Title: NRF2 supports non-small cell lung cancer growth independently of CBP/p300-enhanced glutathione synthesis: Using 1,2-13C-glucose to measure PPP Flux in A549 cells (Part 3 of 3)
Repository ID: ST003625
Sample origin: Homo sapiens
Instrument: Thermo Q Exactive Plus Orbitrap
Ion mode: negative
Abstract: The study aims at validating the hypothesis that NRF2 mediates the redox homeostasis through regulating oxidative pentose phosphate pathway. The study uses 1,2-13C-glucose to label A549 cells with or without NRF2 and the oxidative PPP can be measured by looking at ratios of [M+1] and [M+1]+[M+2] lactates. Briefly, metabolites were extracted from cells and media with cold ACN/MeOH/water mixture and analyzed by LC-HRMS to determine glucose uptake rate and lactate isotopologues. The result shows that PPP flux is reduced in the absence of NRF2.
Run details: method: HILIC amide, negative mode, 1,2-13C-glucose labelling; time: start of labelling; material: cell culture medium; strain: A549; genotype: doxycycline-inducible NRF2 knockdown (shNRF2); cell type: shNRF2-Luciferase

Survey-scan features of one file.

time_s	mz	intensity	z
205	433.068	1.4e5	-
206	292.946	1.4e5	-
206	121.039	3.0e5	-
208	124.006	3.5e5	-
208	314.930	1.3e5	-
208	127.000	9.9e5	-
208	284.990	1.7e5	-
208	256.961	1.1e5	-
209	115.030	8.1e5	-
210	127.000	1.2e6	-
211	61.019	1.6e5	-
211	248.848	1.1e5	-
211	119.016	1.4e6	-
211	181.070	3.3e5	-
211	280.988	2.1e5	-
211	116.933	1.8e5	-
211	220.039	1.7e5	-
211	125.899	1.6e5	-
211	248.986	1.5e5	-
211	159.938	1.5e5	-
211	216.030	1.3e5	-
211	347.044	1.3e5	-
211	298.142	1.2e5	-
211	116.070	1.3e6	1
211	215.032	7.4e5	-
212	66.017	1.4e5	-
212	242.052	7.7e5	1
212	134.046	2.3e5	-
212	131.034	2.3e5	-
212	166.022	1.7e5	-
212	125.899	1.4e5	-
212	242.087	1.2e5	-
212	105.018	1.2e5	-
212	161.045	1.6e5	-
212	136.050	1.2e5	-
213	145.041	1.0e6	-
213	120.037	2.5e5	-
213	141.069	1.4e5	-
213	134.864	1.1e5	-
213	124.050	1.7e5	-
213	134.035	1.1e5	-
213	107.043	1.1e5	-
213	102.027	1.0e5	-
214	113.023	2.4e5	-
214	86.032	1.6e5	-
214	127.030	1.3e5	-
214	106.040	1.4e6	-
214	121.041	4.6e5	-
214	97.019	1.6e5	-
214	371.119	1.6e5	-
214	150.048	1.4e5	-
214	163.051	1.7e6	1
214	91.030	1.6e6	-
214	145.041	1.2e6	1
214	101.023	1.1e6	-
214	71.013	9.0e5	-
214	73.019	8.9e5	-
214	179.055	7.1e5	1
214	186.099	6.7e5	1
214	103.030	5.7e5	-
214	224.068	4.1e5	-
214	87.007	3.6e5	1
214	72.992	1.9e5	-
214	63.991	1.7e5	-
214	246.121	1.7e5	-
214	132.037	1.4e5	-
214	151.051	1.4e5	-
214	239.077	1.3e5	-
214	143.034	1.2e5	-
214	72.016	1.2e5	-
214	87.035	1.0e5	-
214	133.041	3.1e5	-
214	227.068	2.8e5	-
215	129.055	4.7e5	-
215	75.007	2.4e5	-
215	223.073	1.7e5	-
215	240.100	1.6e5	-
215	114.027	1.5e5	-
215	185.093	1.1e5	-
215	116.971	1.1e5	-
215	222.076	8.9e5	1
215	249.096	8.4e5	1
215	114.055	6.0e5	1
215	124.065	2.0e5	-
215	131.034	1.6e5	-
215	117.048	1.4e5	-
215	381.882	1.2e5	-
215	148.051	1.1e5	-
215	348.042	1.1e5	-
215	95.951	2.7e5	-
215	141.010	1.7e5	-
215	125.899	1.6e5	-
215	146.907	1.3e5	-
216	119.016	1.3e6	-
216	185.118	1.7e5	-
217	140.962	1.7e5	-
217	119.946	1.5e5	-
218	119.016	1.3e6	-
218	154.946	4.9e5	-
218	342.062	4.3e5	1
218	404.078	2.1e5	1
218	173.081	1.9e5	-
218	286.912	1.3e5	-
218	171.065	3.7e5	-
218	116.971	1.4e5	-
219	201.534	2.4e5	-
219	125.899	1.5e5	-
219	140.963	1.4e5	-
219	249.100	1.2e5	-
219	148.969	1.1e5	-
221	107.035	1.7e5	-
221	109.039	4.1e5	-
221	118.040	1.1e5	-
221	125.899	1.8e5	-
221	217.011	1.3e5	-
222	119.016	1.3e6	-
222	146.907	1.5e5	-
222	141.010	1.9e5	-
222	61.019	1.5e5	-
222	456.995	1.1e5	-
222	381.009	2.5e5	-
222	116.971	1.7e5	-
223	310.902	1.1e5	-
223	141.069	1.6e5	-
224	119.016	1.5e6	-
224	60.019	2.0e5	-
224	249.098	1.3e5	-
224	202.072	1.1e5	-
224	117.927	7.9e5	-
224	173.045	7.1e5	1
224	134.046	2.8e5	-
224	116.933	2.6e5	-
224	125.899	2.4e5	-
224	283.028	1.1e5	-
224	143.990	2.1e5	-
224	129.055	4.4e5	-
224	227.165	1.3e5	-
224	163.062	1.3e5	-
224	254.961	1.2e5	-
225	188.056	3.7e5	-
225	159.065	2.0e5	-
225	118.029	2.5e5	-
225	140.962	2.0e5	-
225	146.968	1.3e5	-
226	248.846	1.6e5	-
226	116.971	1.3e5	-
226	116.933	2.0e5	-
226	141.010	2.0e5	-
226	61.019	1.5e5	-
226	122.035	1.4e5	-
226	187.061	1.3e5	-
226	109.039	4.2e5	-
226	68.013	3.7e5	-
226	92.024	2.0e5	-
226	132.056	1.8e5	-
226	163.062	1.3e5	-
226	105.045	1.3e5	-
226	121.040	1.2e5	-
227	217.011	1.4e5	-
227	125.899	1.4e5	-
227	119.016	1.5e6	-
227	121.028	6.6e5	-
227	213.185	2.0e5	-
227	418.057	1.2e5	-
227	401.078	1.2e5	-
228	463.012	1.3e5	-
228	387.026	1.2e5	-
228	305.023	2.5e5	-
228	123.901	5.9e5	-
229	119.016	1.3e6	-
229	125.899	1.8e5	-
229	73.028	1.1e6	-
229	140.963	1.7e5	-
230	344.049	1.6e6	-
230	114.935	5.7e5	-
230	299.056	3.4e5	1
230	223.539	2.5e5	-
230	248.986	2.2e5	-
230	147.945	2.2e5	-
230	125.899	2.1e5	-
230	91.029	8.8e5	-
230	68.013	6.0e5	-
230	109.039	5.7e5	-
230	124.050	3.2e5	-
230	92.024	3.2e5	-
230	97.039	3.0e5	-
230	107.035	2.9e5	-
230	136.051	2.7e5	-
230	110.035	2.2e5	-
230	123.055	2.0e5	-
230	107.024	1.9e5	-
230	120.056	1.9e5	-
230	148.051	1.6e5	-
230	134.035	1.6e5	-
230	202.025	1.6e5	-
230	163.062	1.4e5	-
230	130.040	1.4e5	-
230	105.045	1.3e5	-
230	175.061	1.3e5	-
230	65.997	1.1e5	-
